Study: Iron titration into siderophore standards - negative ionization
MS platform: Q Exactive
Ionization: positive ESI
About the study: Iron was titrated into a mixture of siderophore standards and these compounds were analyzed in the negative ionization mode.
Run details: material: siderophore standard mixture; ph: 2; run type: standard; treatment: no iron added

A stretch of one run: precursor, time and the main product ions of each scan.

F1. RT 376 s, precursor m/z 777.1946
strong (>30%): 777.1977 641.1793 597.1516 540.1309
medium (5-30%): 703.0106 623.1620 593.1643 585.9002 579.1410 462.1436 461.1301 460.1287 405.1237 404.1170 388.0977 379.1050 378.0996 311.9938 311.9640 311.9283 311.8666 280.9555 217.0825 78.0017 77.9919 77.9879 77.9829 77.9678
weak (<5%): 77.9763

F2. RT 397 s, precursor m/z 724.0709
strong (>30%): 501.0228 365.0066 295.9853 224.0555
medium (5-30%): 588.0516 487.2178 457.0365 413.9911 367.9852 337.0118 319.0008 311.8665 249.9796 194.0813 178.0497 137.0235
weak (<5%): 483.0077 346.9975 311.8952 311.8281 277.9742 277.1187 150.0552 141.1024 77.9715 77.9676 77.9632 77.9577

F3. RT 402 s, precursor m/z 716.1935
strong (>30%): 252.0867 224.0554 137.0234
medium (5-30%): 242.0660 206.0448 196.0606 185.0923 178.0499
weak (<5%): 475.1356 321.1085 150.0557 134.0814

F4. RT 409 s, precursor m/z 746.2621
strong (>30%): 746.2659 610.2486 474.2326 430.2053
medium (5-30%): 688.4651 600.2120 566.2208 549.4555 411.0387 373.1859 357.3588 312.0454 312.0154 311.9871 271.1125 219.0748 168.1233 148.1568 99.9555 78.0012
weak (<5%): 238.8322

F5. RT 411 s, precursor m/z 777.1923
strong (>30%): 777.1925 641.1770 597.1520 540.1323 462.1439
medium (5-30%): 733.1682 488.1196 461.1354 405.1252 404.1170 388.0959 379.1062 378.0981 348.0651 347.0572 322.0843 321.0773
weak (<5%): 597.2490 549.3655 522.1163 342.1801 335.1524 169.9841 99.9696

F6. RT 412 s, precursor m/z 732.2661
strong (>30%): 732.2610 714.2570 578.2420 495.2050
medium (5-30%): 596.2509 521.1838 478.1786 477.1955 360.1704 359.1919 342.1606 312.0065 311.9771 303.1156 285.1036 218.0618 194.0811 141.1024 137.0235 130.1548 77.9989 77.9953
weak (<5%): 479.0851 262.7943 98.0960 77.8958 77.0064

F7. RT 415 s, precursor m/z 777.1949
strong (>30%): 597.1517 540.1316 462.1450 405.1237
medium (5-30%): 777.1951 733.1647 641.1801 579.1389 522.1182 488.1227 461.1357 431.0991 404.1155 379.1069 378.0987 361.1021 348.0648 321.0766
weak (<5%): 633.5065 483.0790 373.9622 322.0541 141.1013 93.8792 91.0825

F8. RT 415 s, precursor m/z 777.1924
strong (>30%): 597.1518 540.1309 462.1447
medium (5-30%): 777.1920 733.1643 641.1828 461.1343 431.1038 405.1267 404.1164 388.0904 379.1051 363.4195 348.0655 347.0566 322.0865
weak (<5%): 641.2765 460.1309 202.8570 189.8132

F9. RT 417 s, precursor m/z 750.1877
strong (>30%): 750.1878 513.1254
medium (5-30%): 531.1351 495.1116 317.8215 312.0271 311.9967 311.9676 119.0923 78.0004 77.9966 77.9926
weak (<5%): 297.7028 216.7941

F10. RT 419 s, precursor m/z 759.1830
strong (>30%): 759.1836 623.1674 405.1225
medium (5-30%): 540.1296 404.1141 365.0680 361.0979 348.0640 347.0560 194.0813
weak (<5%): 606.1432 605.1561 579.1374 568.1251 522.1195 471.1341 470.1268 403.1058 330.0547 321.0786 308.0104 141.1027 137.0238

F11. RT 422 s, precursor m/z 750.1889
strong (>30%): 750.1892 513.1255
medium (5-30%): 531.1358
weak (<5%): 667.1543 597.1461 596.1633 578.1525 557.1140 549.1477 541.1208 514.1117 496.0981 495.1158 487.1110 458.0834 456.0646 455.0833 430.0911

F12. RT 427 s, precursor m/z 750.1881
strong (>30%): 750.1891 513.1259
medium (5-30%): 531.1363
weak (<5%): 667.1539 614.1729 596.1708 557.1185 549.1558 496.1099 495.1140 456.0703 446.0831 396.8868 312.0054 311.9762 311.9448 96.0816 83.0049 77.9950 77.9911 77.9866

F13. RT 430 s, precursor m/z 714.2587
strong (>30%): 714.2580 578.2426
medium (5-30%): 521.1821 495.2049 478.1778 477.1941 311.9657 285.1054 192.0660 141.1024 137.0233
weak (<5%): 561.2183 560.2272 534.2197 512.1457 421.1200 396.3943 311.9957 311.9348 302.1328 225.7624 218.9771 206.9233 194.0819 139.0865 121.9684 77.9925 77.9887 77.9848

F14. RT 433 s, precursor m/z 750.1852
strong (>30%): 750.1874 513.1258
medium (5-30%): 531.1369 495.1140 311.8763 311.8460 311.8115 77.9665 77.9626
weak (<5%): 312.2745 311.9064 202.2171

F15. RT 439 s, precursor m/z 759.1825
strong (>30%): 759.1826 623.1673 405.1220
medium (5-30%): 540.1279 488.1482 404.1140 365.0679 361.0971 348.0641 347.0564 308.0089 137.0234
weak (<5%): 606.1396 579.1455 568.1251 522.1228 470.1211 443.1030 431.1013 403.1078 389.0905 374.0806 322.0844 321.0772 291.0058 194.0810

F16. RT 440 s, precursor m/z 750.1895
strong (>30%): 750.1872 513.1255
medium (5-30%): 568.6020 531.1362 311.9508 77.9886 77.9813
weak (<5%): 487.1025 433.1308 385.2751 336.3893 199.9971 193.9250 125.9313

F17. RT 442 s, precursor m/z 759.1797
strong (>30%): 759.1831 623.1672 405.1223
medium (5-30%): 540.1315 404.1139 365.0669 361.0983 348.0641 347.0568 194.0811 137.0234
weak (<5%): 568.1224 522.1214 488.1581 471.1345 470.1258 431.0999 403.1084 387.0735 330.0534 321.0770 308.0089 141.1026

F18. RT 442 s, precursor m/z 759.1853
strong (>30%): 759.1829 623.1671 405.1221
medium (5-30%): 540.1309 404.1140 365.0670 361.0976 348.0639 347.0566 194.0816 137.0234
weak (<5%): 606.1429 605.1520 568.1241 522.1230 488.1593 487.1524 471.1324 443.0973 431.0977 387.0744 374.0804 321.0768 308.0086 141.1021

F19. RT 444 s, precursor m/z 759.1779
strong (>30%): 759.1829 623.1671 405.1221
medium (5-30%): 540.1293 404.1141 365.0668 361.0976 348.0641 347.0564 194.0813 137.0233
weak (<5%): 605.1552 568.1221 522.1224 488.1529 471.1334 431.0975 403.1076 387.0708 374.0791 330.0547 322.0839 321.0768 308.0094 141.1011

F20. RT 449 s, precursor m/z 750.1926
strong (>30%): 750.1880 513.1262
medium (5-30%): 531.1357 469.1413 313.0024 312.0168 311.9561 311.9269 163.1746 77.9862

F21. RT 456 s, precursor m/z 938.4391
strong (>30%): 487.2193 194.0811 137.0233
medium (5-30%): 858.4752 802.4189 706.2740 611.9219 443.1935 351.2032 311.9309 311.9014 311.8705 307.1769 277.1184 252.1945 233.0930 210.0757 192.0667 141.1023 77.9763 77.9725
weak (<5%): 478.4589 276.3449 144.1092

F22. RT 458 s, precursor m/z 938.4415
strong (>30%): 487.2179 443.1936 194.0812 137.0235
medium (5-30%): 788.0659 706.2668 615.0175 588.7485 526.6698 385.9793 351.2022 311.9763 311.9420 311.9117 311.8819 278.2789 277.1181 252.1964 249.1246 233.0927 215.1874 210.0767 192.0655 141.1023 77.9790

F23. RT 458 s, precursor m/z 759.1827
strong (>30%): 759.1834 623.1666 405.1216
medium (5-30%): 540.1277 463.9374 404.1128 365.0678 361.0964 348.0645 347.0569 311.9333 311.9029 194.0820 77.9806 77.9768
weak (<5%): 530.2772 425.9824 390.9602 167.1333

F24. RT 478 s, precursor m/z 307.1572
strong (>30%): 307.1575 229.0015 214.9858
medium (5-30%): 283.0848 267.0907 261.0137 257.0327 255.0540 248.9917 247.0122 243.0675 241.0356 239.0590 232.9967 230.9813 225.0428 219.9883 213.0068 210.9904 203.0274 198.9909 197.0119
weak (<5%): 275.0436 266.0829 77.9789

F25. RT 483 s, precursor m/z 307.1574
strong (>30%): 307.1573 257.0329 229.0014 214.9857
medium (5-30%): 283.0855 275.0438 267.0905 261.0148 255.0535 247.0124 241.0378 239.0586 232.9972 230.9809 225.0430 219.9889 213.0061 203.0280 198.9915 197.0118 149.0244
weak (<5%): 252.0182 248.9928 243.0675

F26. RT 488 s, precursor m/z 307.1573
strong (>30%): 307.1573 229.0014 214.9857
medium (5-30%): 283.0844 267.0898 261.0152 257.0326 255.0532 248.9912 247.0119 241.0382 239.0587 232.9968 230.9807 225.0421 219.9892 213.0068 203.0272 198.9912 197.0119
weak (<5%): 275.0439 210.9907 77.9758

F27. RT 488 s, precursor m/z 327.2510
strong (>30%): 327.2483 95.0164
medium (5-30%): 77.0060
weak (<5%): 309.2379 295.2251 118.0319 97.1011 95.0855 81.0703

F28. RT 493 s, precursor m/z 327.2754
strong (>30%): 95.0164 77.0060
medium (5-30%): 327.2739 118.0324
weak (<5%): 311.8918 109.1015 81.0704

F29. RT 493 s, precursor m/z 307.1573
strong (>30%): 307.1573 257.0324 229.0014 214.9859
medium (5-30%): 283.0842 267.0890 261.0147 255.0537 248.9915 247.0134 241.0375 239.0582 232.9964 230.9808 225.0430 219.9888 213.0069 203.0270 197.0117 77.9723
weak (<5%): 275.0422 261.2520 210.9904 198.9908 178.1440 77.9809 77.9770 77.9663

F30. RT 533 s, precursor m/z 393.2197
strong (>30%): 347.1873 329.1774
medium (5-30%): 352.1931 327.1618 311.9498 311.9207 311.8898 311.1667 309.1520 307.1376 77.9813
weak (<5%): 375.9035 102.9645 86.8781 77.9776

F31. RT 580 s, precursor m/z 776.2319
strong (>30%): 429.0886 371.1020 359.0284 355.0698 299.0616 285.0095 223.0634 91.0579
medium (5-30%): 708.9033 529.5579 476.0962 445.1239 415.0369 377.4028 373.0792 342.9959 341.0171 311.9267 311.8969 311.8605 297.0828 281.0511 271.1858 268.9781 225.0428 167.0555 149.0446 141.9805 77.9752 77.9711 77.9659
